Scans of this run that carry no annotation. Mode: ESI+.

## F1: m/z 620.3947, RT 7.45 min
m/z:59.0569; h:9 | m/z:103.0798; h:19 | m/z:117.0956; h:14 | m/z:131.0747; h:99 | m/z:133.0912; h:11 | m/z:175.1363; h:8 | m/z:189.1178; h:13 | m/z:194.1100; h:8 | m/z:201.0970; h:13 | m/z:230.1224; h:23 | m/z:259.1406; h:15 | m/z:288.1620; h:8 | m/z:321.2433; h:33 | m/z:322.2448; h:8 | m/z:327.1845; h:8 | m/z:353.1973; h:8 | m/z:371.2076; h:8 | m/z:385.2140; h:8 | m/z:403.2349; h:11 | m/z:443.2596; h:9 | m/z:555.3537; h:8 | m/z:565.3553; h:9 | m/z:584.3277; h:18 | m/z:584.3843; h:231 | m/z:584.8840; h:147 | m/z:585.3874; h:60 | m/z:585.8847; h:8 | m/z:591.3933; h:8 | m/z:617.3985; h:11 | m/z:618.4525; h:8 | m/z:620.3950; h:1000

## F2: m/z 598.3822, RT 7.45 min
m/z:103.0798; h:30 | m/z:117.0959; h:18 | m/z:131.0744; h:120 | m/z:132.0778; h:10 | m/z:175.1374; h:15 | m/z:189.1139; h:11 | m/z:193.1186; h:7 | m/z:201.1009; h:9 | m/z:230.1249; h:13 | m/z:259.1371; h:7 | m/z:288.1601; h:6 | m/z:299.2645; h:11 | m/z:343.2253; h:7 | m/z:403.2285; h:8 | m/z:521.3152; h:7 | m/z:562.2653; h:6 | m/z:562.3727; h:246 | m/z:562.8718; h:130 | m/z:563.3737; h:63 | m/z:563.8771; h:12 | m/z:569.3723; h:7 | m/z:595.3511; h:12 | m/z:598.3812; h:1000

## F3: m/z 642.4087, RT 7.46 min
m/z:103.0447; h:10 | m/z:103.0788; h:17 | m/z:115.0806; h:9 | m/z:117.0946; h:39 | m/z:131.0741; h:98 | m/z:132.0769; h:8 | m/z:175.1382; h:17 | m/z:230.1176; h:12 | m/z:259.1417; h:11 | m/z:321.2434; h:10 | m/z:327.1812; h:19 | m/z:333.1528; h:10 | m/z:343.2216; h:13 | m/z:357.2322; h:12 | m/z:447.3069; h:8 | m/z:606.3958; h:122 | m/z:606.8982; h:85 | m/z:607.3997; h:23 | m/z:607.9019; h:14 | m/z:609.3867; h:9 | m/z:613.3997; h:10 | m/z:613.9036; h:9 | m/z:639.3771; h:10 | m/z:642.4072; h:1000

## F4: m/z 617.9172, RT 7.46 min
m/z:81.0344; h:47 | m/z:103.0792; h:172 | m/z:117.0946; h:200 | m/z:131.0740; h:669 | m/z:133.0889; h:93 | m/z:175.1365; h:119 | m/z:186.1300; h:57 | m/z:187.1515; h:46 | m/z:201.1005; h:72 | m/z:233.1815; h:74 | m/z:259.1450; h:80 | m/z:288.1580; h:60 | m/z:321.2431; h:130 | m/z:327.1776; h:66 | m/z:403.2334; h:78 | m/z:584.3840; h:1000 | m/z:584.8844; h:847 | m/z:585.3881; h:212 | m/z:585.8906; h:88 | m/z:591.3900; h:59 | m/z:614.4012; h:54 | m/z:614.9005; h:86 | m/z:615.3943; h:134 | m/z:616.3509; h:76 | m/z:616.3925; h:81

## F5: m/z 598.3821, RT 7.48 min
m/z:81.0365; h:12 | m/z:99.0874; h:7 | m/z:103.0437; h:8 | m/z:103.0809; h:25 | m/z:117.0960; h:36 | m/z:121.1053; h:6 | m/z:131.0751; h:75 | m/z:132.0810; h:6 | m/z:175.1384; h:26 | m/z:201.1001; h:12 | m/z:230.1201; h:13 | m/z:233.1787; h:10 | m/z:259.1422; h:9 | m/z:299.2622; h:6 | m/z:303.1436; h:7 | m/z:313.2014; h:8 | m/z:477.2702; h:7 | m/z:562.3722; h:141 | m/z:562.8733; h:92 | m/z:563.3763; h:38 | m/z:569.3816; h:10 | m/z:570.3780; h:7 | m/z:595.3724; h:6 | m/z:598.3819; h:1000

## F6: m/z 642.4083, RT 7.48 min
m/z:103.0807; h:7 | m/z:117.0965; h:48 | m/z:131.0740; h:35 | m/z:133.0893; h:7 | m/z:173.1205; h:10 | m/z:175.1372; h:38 | m/z:177.1132; h:6 | m/z:186.1253; h:8 | m/z:189.1161; h:7 | m/z:230.1203; h:6 | m/z:233.1801; h:7 | m/z:313.1943; h:6 | m/z:371.2439; h:10 | m/z:449.2408; h:8 | m/z:507.2757; h:10 | m/z:606.3967; h:56 | m/z:606.8965; h:40 | m/z:607.3998; h:18 | m/z:607.9113; h:7 | m/z:613.4067; h:17 | m/z:613.9163; h:10 | m/z:623.3571; h:10 | m/z:639.3991; h:8 | m/z:642.4073; h:1000

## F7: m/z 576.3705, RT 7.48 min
m/z:103.0802; h:14 | m/z:115.0801; h:8 | m/z:117.0956; h:20 | m/z:121.1082; h:7 | m/z:131.0753; h:78 | m/z:132.0782; h:13 | m/z:145.0738; h:7 | m/z:175.1349; h:7 | m/z:201.0976; h:7 | m/z:203.1826; h:6 | m/z:230.1159; h:6 | m/z:233.1787; h:13 | m/z:331.2144; h:7 | m/z:375.2020; h:13 | m/z:389.2537; h:7 | m/z:477.2981; h:8 | m/z:501.3110; h:6 | m/z:511.3411; h:6 | m/z:540.3579; h:169 | m/z:540.8599; h:112 | m/z:541.3605; h:42 | m/z:541.8712; h:13 | m/z:547.3713; h:7 | m/z:549.3240; h:6 | m/z:573.3639; h:22 | m/z:574.3823; h:7 | m/z:576.3678; h:1000

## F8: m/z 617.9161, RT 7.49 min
m/z:87.0496; h:85 | m/z:99.0853; h:113 | m/z:103.0434; h:133 | m/z:103.0797; h:152 | m/z:117.0950; h:495 | m/z:131.0747; h:477 | m/z:157.1280; h:108 | m/z:175.1382; h:301 | m/z:189.1150; h:82 | m/z:233.1783; h:198 | m/z:313.2037; h:92 | m/z:321.2433; h:121 | m/z:347.1700; h:132 | m/z:371.2451; h:169 | m/z:429.2869; h:94 | m/z:463.2670; h:94 | m/z:521.2997; h:91 | m/z:584.3837; h:1000 | m/z:584.8865; h:628 | m/z:585.3867; h:131 | m/z:591.3937; h:250 | m/z:591.9003; h:214 | m/z:614.4080; h:338 | m/z:614.9052; h:208 | m/z:615.3926; h:86 | m/z:616.3630; h:131

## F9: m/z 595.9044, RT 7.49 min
m/z:103.0439; h:100 | m/z:103.0801; h:126 | m/z:117.0955; h:501 | m/z:131.0740; h:614 | m/z:175.1369; h:317 | m/z:233.1755; h:173 | m/z:234.1772; h:70 | m/z:291.2264; h:61 | m/z:313.1973; h:62 | m/z:361.1858; h:167 | m/z:371.2437; h:65 | m/z:385.2240; h:73 | m/z:419.2310; h:84 | m/z:477.2654; h:122 | m/z:487.3221; h:67 | m/z:535.3077; h:70 | m/z:562.3709; h:1000 | m/z:562.8746; h:386 | m/z:563.3757; h:263 | m/z:563.8662; h:65 | m/z:569.3810; h:139 | m/z:569.8765; h:115 | m/z:593.3550; h:106 | m/z:594.3516; h:121

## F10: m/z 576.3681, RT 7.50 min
m/z:87.0496; h:9 | m/z:99.0839; h:8 | m/z:103.0424; h:6 | m/z:103.0802; h:12 | m/z:117.0954; h:34 | m/z:131.0725; h:36 | m/z:132.0783; h:7 | m/z:175.1357; h:25 | m/z:201.1003; h:11 | m/z:230.1183; h:8 | m/z:255.1586; h:7 | m/z:277.2168; h:6 | m/z:317.1622; h:7 | m/z:331.2113; h:7 | m/z:371.2379; h:7 | m/z:375.2012; h:9 | m/z:433.2416; h:8 | m/z:491.2838; h:8 | m/z:540.3590; h:132 | m/z:540.8596; h:56 | m/z:541.3598; h:23 | m/z:545.3564; h:7 | m/z:547.3643; h:16 | m/z:547.8649; h:11 | m/z:576.3675; h:1000

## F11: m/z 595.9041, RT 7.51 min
m/z:87.0474; h:92 | m/z:103.0439; h:200 | m/z:103.0792; h:123 | m/z:115.0791; h:196 | m/z:117.0949; h:553 | m/z:131.0745; h:382 | m/z:175.1355; h:401 | m/z:201.1036; h:102 | m/z:205.1114; h:97 | m/z:230.1183; h:107 | m/z:233.1788; h:162 | m/z:303.1426; h:138 | m/z:313.1993; h:90 | m/z:361.1901; h:98 | m/z:371.2427; h:99 | m/z:419.2278; h:134 | m/z:477.2693; h:260 | m/z:533.3497; h:91 | m/z:535.3179; h:150 | m/z:562.3693; h:1000 | m/z:562.8726; h:547 | m/z:563.3690; h:202 | m/z:569.3767; h:313 | m/z:569.8773; h:239 | m/z:570.3727; h:92 | m/z:592.3816; h:150 | m/z:592.8854; h:87 | m/z:593.3528; h:188 | m/z:594.3604; h:92

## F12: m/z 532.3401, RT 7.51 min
m/z:103.0781; h:12 | m/z:117.0947; h:15 | m/z:131.0739; h:86 | m/z:175.1401; h:11 | m/z:201.0988; h:22 | m/z:219.1612; h:8 | m/z:230.1249; h:9 | m/z:259.1398; h:24 | m/z:313.2072; h:8 | m/z:327.1802; h:12 | m/z:331.2095; h:11 | m/z:403.2327; h:14 | m/z:447.2968; h:18 | m/z:467.3092; h:10 | m/z:467.8185; h:13 | m/z:487.3211; h:8 | m/z:496.2306; h:8 | m/z:496.3307; h:458 | m/z:496.7703; h:8 | m/z:496.8326; h:294 | m/z:497.3340; h:106 | m/z:497.8337; h:26 | m/z:505.3332; h:9 | m/z:519.3140; h:10 | m/z:529.3575; h:14 | m/z:530.3637; h:10 | m/z:532.3407; h:1000

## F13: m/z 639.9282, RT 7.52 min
m/z:87.0494; h:119 | m/z:103.0426; h:128 | m/z:103.0815; h:106 | m/z:108.0922; h:72 | m/z:115.0813; h:151 | m/z:117.0957; h:448 | m/z:131.0749; h:279 | m/z:133.0900; h:137 | m/z:157.1071; h:71 | m/z:157.1265; h:69 | m/z:158.0765; h:68 | m/z:175.1368; h:332 | m/z:196.1363; h:78 | m/z:233.1794; h:161 | m/z:313.2008; h:128 | m/z:331.2066; h:83 | m/z:333.1509; h:198 | m/z:391.1960; h:179 | m/z:449.2377; h:103 | m/z:507.2774; h:123 | m/z:565.3153; h:163 | m/z:606.3925; h:408 | m/z:606.8906; h:353 | m/z:607.3995; h:113 | m/z:613.4041; h:258 | m/z:613.9069; h:185 | m/z:614.4183; h:96 | m/z:623.3598; h:90 | m/z:635.9200; h:201 | m/z:636.4214; h:1000 | m/z:636.9224; h:626 | m/z:637.4213; h:270 | m/z:638.3739; h:146

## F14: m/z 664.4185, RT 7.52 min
m/z:81.0337; h:12 | m/z:87.0495; h:21 | m/z:99.0854; h:20 | m/z:101.0976; h:11 | m/z:115.0800; h:14 | m/z:117.0939; h:56 | m/z:131.0739; h:56 | m/z:133.0899; h:15 | m/z:151.0734; h:11 | m/z:157.1077; h:20 | m/z:175.1379; h:39 | m/z:233.1774; h:17 | m/z:313.1970; h:13 | m/z:319.1392; h:19 | m/z:331.2146; h:13 | m/z:377.1876; h:13 | m/z:389.2582; h:15 | m/z:390.2572; h:11 | m/z:435.2161; h:17 | m/z:493.2601; h:15 | m/z:523.3081; h:11 | m/z:551.3002; h:15 | m/z:609.3560; h:17 | m/z:625.4454; h:21 | m/z:628.4020; h:41 | m/z:628.9081; h:31 | m/z:635.4191; h:24 | m/z:635.9143; h:17 | m/z:636.4213; h:13 | m/z:639.3845; h:19 | m/z:643.4454; h:12 | m/z:661.4525; h:51 | m/z:662.3975; h:183 | m/z:664.4210; h:1000

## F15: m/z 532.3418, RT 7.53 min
m/z:81.0367; h:13 | m/z:103.0792; h:7 | m/z:117.0953; h:15 | m/z:131.0739; h:54 | m/z:132.0774; h:7 | m/z:175.1372; h:16 | m/z:189.1125; h:6 | m/z:194.1099; h:8 | m/z:201.0963; h:10 | m/z:230.1199; h:12 | m/z:259.1421; h:12 | m/z:287.1440; h:8 | m/z:313.2018; h:10 | m/z:327.1808; h:10 | m/z:331.2133; h:13 | m/z:389.2476; h:8 | m/z:403.2315; h:8 | m/z:404.2480; h:7 | m/z:429.2834; h:7 | m/z:447.2954; h:12 | m/z:461.2724; h:10 | m/z:467.3055; h:9 | m/z:496.3314; h:444 | m/z:496.7511; h:6 | m/z:496.8318; h:240 | m/z:497.3357; h:73 | m/z:497.8421; h:22 | m/z:505.3355; h:13 | m/z:529.3146; h:8 | m/z:530.3556; h:6 | m/z:532.3411; h:1000

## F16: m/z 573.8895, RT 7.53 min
m/z:87.0491; h:154 | m/z:99.0845; h:169 | m/z:103.0430; h:292 | m/z:108.0903; h:118 | m/z:117.0953; h:757 | m/z:131.0741; h:413 | m/z:157.1248; h:175 | m/z:173.1216; h:110 | m/z:175.1382; h:391 | m/z:233.1760; h:246 | m/z:313.2002; h:223 | m/z:317.1609; h:349 | m/z:375.2012; h:379 | m/z:389.2512; h:227 | m/z:433.2381; h:322 | m/z:434.2415; h:119 | m/z:447.2938; h:120 | m/z:491.2867; h:355 | m/z:540.3572; h:1000 | m/z:540.8555; h:523 | m/z:541.3642; h:127 | m/z:541.8502; h:115 | m/z:547.3646; h:559 | m/z:547.8644; h:300 | m/z:570.3764; h:141 | m/z:571.3569; h:133 | m/z:572.3374; h:207

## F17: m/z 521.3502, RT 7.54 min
m/z:87.0495; h:56 | m/z:99.0832; h:57 | m/z:103.0810; h:145 | m/z:109.1029; h:68 | m/z:117.0596; h:50 | m/z:117.0963; h:96 | m/z:121.1041; h:53 | m/z:131.0741; h:1000 | m/z:132.0772; h:78 | m/z:175.1353; h:165 | m/z:193.1199; h:56 | m/z:255.1601; h:58 | m/z:273.1688; h:52 | m/z:287.1507; h:52 | m/z:313.2068; h:73 | m/z:327.1818; h:136 | m/z:331.2103; h:52 | m/z:345.1891; h:99 | m/z:371.2366; h:68 | m/z:385.2090; h:50 | m/z:389.2482; h:78 | m/z:403.2299; h:174 | m/z:404.2352; h:81 | m/z:429.2808; h:50 | m/z:447.2854; h:54 | m/z:461.2714; h:59 | m/z:481.3658; h:67 | m/z:496.3310; h:74 | m/z:501.3103; h:54 | m/z:505.2961; h:59 | m/z:518.3479; h:109 | m/z:519.3212; h:304

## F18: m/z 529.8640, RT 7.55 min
m/z:103.0781; h:25 | m/z:117.0966; h:39 | m/z:131.0740; h:171 | m/z:132.0766; h:20 | m/z:175.1371; h:19 | m/z:201.1007; h:36 | m/z:223.1336; h:17 | m/z:230.1233; h:56 | m/z:247.1491; h:17 | m/z:259.1387; h:34 | m/z:327.1795; h:29 | m/z:371.2421; h:16 | m/z:389.2538; h:26 | m/z:403.2255; h:17 | m/z:447.2947; h:23 | m/z:461.2743; h:24 | m/z:467.3074; h:18 | m/z:496.2291; h:17 | m/z:496.3312; h:1000 | m/z:496.7689; h:23 | m/z:496.8321; h:517 | m/z:497.3355; h:185 | m/z:497.8378; h:30 | m/z:505.3385; h:30 | m/z:519.3107; h:18 | m/z:526.3325; h:26 | m/z:527.3401; h:31

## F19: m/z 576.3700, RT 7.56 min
m/z:99.0851; h:8 | m/z:103.0437; h:13 | m/z:117.0966; h:31 | m/z:131.0732; h:6 | m/z:161.0843; h:6 | m/z:175.1363; h:17 | m/z:233.1784; h:9 | m/z:313.2002; h:6 | m/z:317.1597; h:10 | m/z:331.2103; h:8 | m/z:375.1990; h:12 | m/z:389.2503; h:6 | m/z:433.2460; h:17 | m/z:491.2842; h:10 | m/z:492.2871; h:8 | m/z:540.3607; h:24 | m/z:540.8598; h:19 | m/z:541.3597; h:7 | m/z:547.3694; h:36 | m/z:547.8665; h:16 | m/z:549.3245; h:13 | m/z:576.3685; h:1000

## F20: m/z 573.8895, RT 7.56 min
m/z:87.0499; h:247 | m/z:99.0861; h:214 | m/z:103.0432; h:382 | m/z:108.0902; h:214 | m/z:117.0966; h:1000 | m/z:131.0761; h:223 | m/z:157.1082; h:232 | m/z:157.1252; h:282 | m/z:175.1360; h:703 | m/z:176.1391; h:127 | m/z:233.1795; h:408 | m/z:313.2015; h:165 | m/z:317.1591; h:422 | m/z:331.2109; h:232 | m/z:375.2015; h:444 | m/z:389.2591; h:160 | m/z:433.2460; h:431 | m/z:434.2461; h:209 | m/z:487.3263; h:141 | m/z:491.2859; h:505 | m/z:540.3624; h:756 | m/z:540.8628; h:386 | m/z:541.3588; h:203 | m/z:547.3635; h:612 | m/z:547.8683; h:321 | m/z:548.3672; h:136 | m/z:549.3236; h:468 | m/z:570.3815; h:163 | m/z:571.3853; h:146 | m/z:572.3411; h:206

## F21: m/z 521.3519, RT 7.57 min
m/z:87.0532; h:64 | m/z:99.0860; h:106 | m/z:103.0814; h:221 | m/z:117.0951; h:86 | m/z:131.0747; h:1000 | m/z:132.0799; h:78 | m/z:189.1162; h:111 | m/z:327.1778; h:105 | m/z:331.2118; h:90 | m/z:385.2238; h:132 | m/z:403.2310; h:250 | m/z:461.2697; h:161 | m/z:481.3623; h:88 | m/z:482.3744; h:68 | m/z:505.3364; h:61 | m/z:518.3542; h:76 | m/z:519.3295; h:172

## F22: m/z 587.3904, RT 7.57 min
m/z:87.0494; h:168 | m/z:103.0441; h:349 | m/z:108.0911; h:99 | m/z:117.0954; h:442 | m/z:131.0733; h:260 | m/z:135.1233; h:142 | m/z:147.0670; h:148 | m/z:147.1204; h:128 | m/z:155.1132; h:93 | m/z:157.1286; h:88 | m/z:159.1209; h:96 | m/z:161.1303; h:90 | m/z:175.1381; h:273 | m/z:191.0621; h:91 | m/z:205.1100; h:113 | m/z:255.1618; h:90 | m/z:277.2180; h:137 | m/z:279.2317; h:158 | m/z:361.1821; h:340 | m/z:387.3199; h:87 | m/z:419.2249; h:282 | m/z:477.2677; h:467 | m/z:478.2659; h:154 | m/z:535.3080; h:304 | m/z:579.3574; h:85 | m/z:583.8588; h:206 | m/z:584.3545; h:1000 | m/z:584.8500; h:526 | m/z:585.3577; h:228 | m/z:585.4163; h:186

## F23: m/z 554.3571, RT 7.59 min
m/z:87.0484; h:15 | m/z:99.0854; h:12 | m/z:108.0908; h:12 | m/z:115.0783; h:8 | m/z:117.0585; h:11 | m/z:117.0958; h:30 | m/z:131.0739; h:16 | m/z:175.1395; h:21 | m/z:233.1785; h:11 | m/z:273.1316; h:8 | m/z:313.2075; h:9 | m/z:331.1716; h:11 | m/z:331.2097; h:7 | m/z:389.2107; h:21 | m/z:389.2496; h:11 | m/z:447.2561; h:10 | m/z:505.2969; h:6 | m/z:518.3471; h:36 | m/z:518.7930; h:7 | m/z:518.8488; h:36 | m/z:519.3422; h:11 | m/z:525.3528; h:35 | m/z:525.8564; h:28 | m/z:551.3527; h:11 | m/z:554.3553; h:1000

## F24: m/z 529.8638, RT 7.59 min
m/z:89.0656; h:20 | m/z:99.0857; h:18 | m/z:103.0799; h:34 | m/z:117.0973; h:29 | m/z:131.0743; h:193 | m/z:157.1274; h:32 | m/z:174.0965; h:30 | m/z:175.1369; h:21 | m/z:201.0998; h:51 | m/z:230.1196; h:79 | m/z:233.1768; h:19 | m/z:259.1376; h:18 | m/z:289.1427; h:20 | m/z:313.2050; h:27 | m/z:327.1793; h:21 | m/z:345.1905; h:24 | m/z:385.2238; h:19 | m/z:495.9952; h:18 | m/z:496.3332; h:1000 | m/z:496.7746; h:18 | m/z:496.8325; h:617 | m/z:497.3359; h:137 | m/z:501.3066; h:20 | m/z:526.8370; h:32

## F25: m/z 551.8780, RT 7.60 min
m/z:87.0493; h:106 | m/z:99.0858; h:99 | m/z:108.0885; h:133 | m/z:115.0787; h:157 | m/z:117.0595; h:238 | m/z:117.0945; h:410 | m/z:131.0738; h:272 | m/z:175.1031; h:106 | m/z:175.1377; h:416 | m/z:313.2005; h:214 | m/z:331.1758; h:165 | m/z:371.2152; h:114 | m/z:389.2189; h:273 | m/z:429.2769; h:94 | m/z:447.2574; h:357 | m/z:505.2917; h:176 | m/z:506.2997; h:96 | m/z:518.3056; h:154 | m/z:518.3483; h:456 | m/z:518.8525; h:246 | m/z:525.3583; h:1000 | m/z:525.8562; h:427 | m/z:526.3557; h:135 | m/z:548.8781; h:124 | m/z:549.3663; h:171

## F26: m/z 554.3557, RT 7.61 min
m/z:99.0873; h:6 | m/z:108.0922; h:6 | m/z:117.0605; h:8 | m/z:117.0951; h:16 | m/z:131.0739; h:12 | m/z:175.1377; h:17 | m/z:233.1789; h:9 | m/z:313.2043; h:8 | m/z:331.1730; h:11 | m/z:371.2424; h:6 | m/z:389.2147; h:16 | m/z:429.2836; h:7 | m/z:447.2606; h:20 | m/z:505.2992; h:14 | m/z:518.3439; h:16 | m/z:518.8459; h:18 | m/z:519.3502; h:5 | m/z:525.3550; h:40 | m/z:525.8565; h:24 | m/z:526.3544; h:14 | m/z:554.3558; h:1000

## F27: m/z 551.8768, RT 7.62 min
m/z:81.0381; h:83 | m/z:87.0509; h:111 | m/z:99.0863; h:188 | m/z:115.0798; h:107 | m/z:117.0586; h:139 | m/z:117.0958; h:335 | m/z:131.0744; h:162 | m/z:157.1040; h:124 | m/z:157.1261; h:92 | m/z:175.1351; h:322 | m/z:233.1789; h:120 | m/z:255.1588; h:100 | m/z:291.2177; h:87 | m/z:313.2021; h:130 | m/z:331.1737; h:90 | m/z:331.2182; h:96 | m/z:371.2460; h:109 | m/z:389.2161; h:285 | m/z:389.2528; h:137 | m/z:429.2790; h:85 | m/z:447.2609; h:256 | m/z:505.2982; h:220 | m/z:516.3440; h:90 | m/z:518.3442; h:348 | m/z:518.8446; h:164 | m/z:525.3524; h:1000 | m/z:525.8567; h:521 | m/z:549.3536; h:83

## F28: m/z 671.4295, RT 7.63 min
m/z:87.0502; h:10 | m/z:103.0439; h:12 | m/z:103.0803; h:20 | m/z:117.0956; h:18 | m/z:131.0744; h:169 | m/z:132.0775; h:18 | m/z:133.0918; h:14 | m/z:175.1378; h:26 | m/z:189.1133; h:19 | m/z:201.0984; h:17 | m/z:230.1162; h:12 | m/z:255.1609; h:13 | m/z:327.1802; h:26 | m/z:345.1890; h:10 | m/z:403.2321; h:24 | m/z:429.2832; h:11 | m/z:465.2580; h:11 | m/z:635.4210; h:155 | m/z:635.9186; h:156 | m/z:636.4239; h:64 | m/z:636.9340; h:14 | m/z:667.8931; h:17 | m/z:668.9046; h:10 | m/z:669.9000; h:10 | m/z:671.4290; h:1000

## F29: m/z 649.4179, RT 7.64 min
m/z:81.0332; h:8 | m/z:99.0851; h:14 | m/z:103.0807; h:28 | m/z:117.0960; h:35 | m/z:131.0745; h:152 | m/z:132.0793; h:11 | m/z:175.1371; h:20 | m/z:189.1141; h:9 | m/z:201.1017; h:8 | m/z:230.1213; h:17 | m/z:259.1425; h:7 | m/z:288.1646; h:11 | m/z:327.1843; h:11 | m/z:385.2169; h:9 | m/z:443.2637; h:12 | m/z:584.3790; h:10 | m/z:613.4074; h:177 | m/z:613.8041; h:9 | m/z:613.9065; h:118 | m/z:614.4073; h:70 | m/z:614.9115; h:18 | m/z:629.4053; h:9 | m/z:646.3994; h:16 | m/z:646.4313; h:19 | m/z:647.4431; h:25 | m/z:647.9080; h:9 | m/z:649.4152; h:1000

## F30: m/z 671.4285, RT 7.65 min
m/z:99.0849; h:8 | m/z:103.0794; h:14 | m/z:115.0805; h:12 | m/z:117.0948; h:32 | m/z:131.0746; h:111 | m/z:133.0913; h:13 | m/z:175.1358; h:32 | m/z:193.1175; h:11 | m/z:194.1106; h:10 | m/z:230.1234; h:15 | m/z:233.1767; h:19 | m/z:288.1663; h:13 | m/z:403.2320; h:11 | m/z:429.2777; h:10 | m/z:623.3605; h:8 | m/z:635.4213; h:126 | m/z:635.9211; h:91 | m/z:636.4158; h:42 | m/z:636.9172; h:9 | m/z:642.4279; h:8 | m/z:642.9244; h:8 | m/z:667.9003; h:14 | m/z:669.3792; h:12 | m/z:669.4234; h:10 | m/z:671.4286; h:1000

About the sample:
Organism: Mus musculus
Instrument: impact
Method: LC-MS C18 positive ESI, maXis Impact
Treatment: uninfected control
Health: healthy
Latitude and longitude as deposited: 32.84 N, 117.26 W
Time: day 90 post-infection
Material: feces
Extract: 50% methanol
Infection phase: post
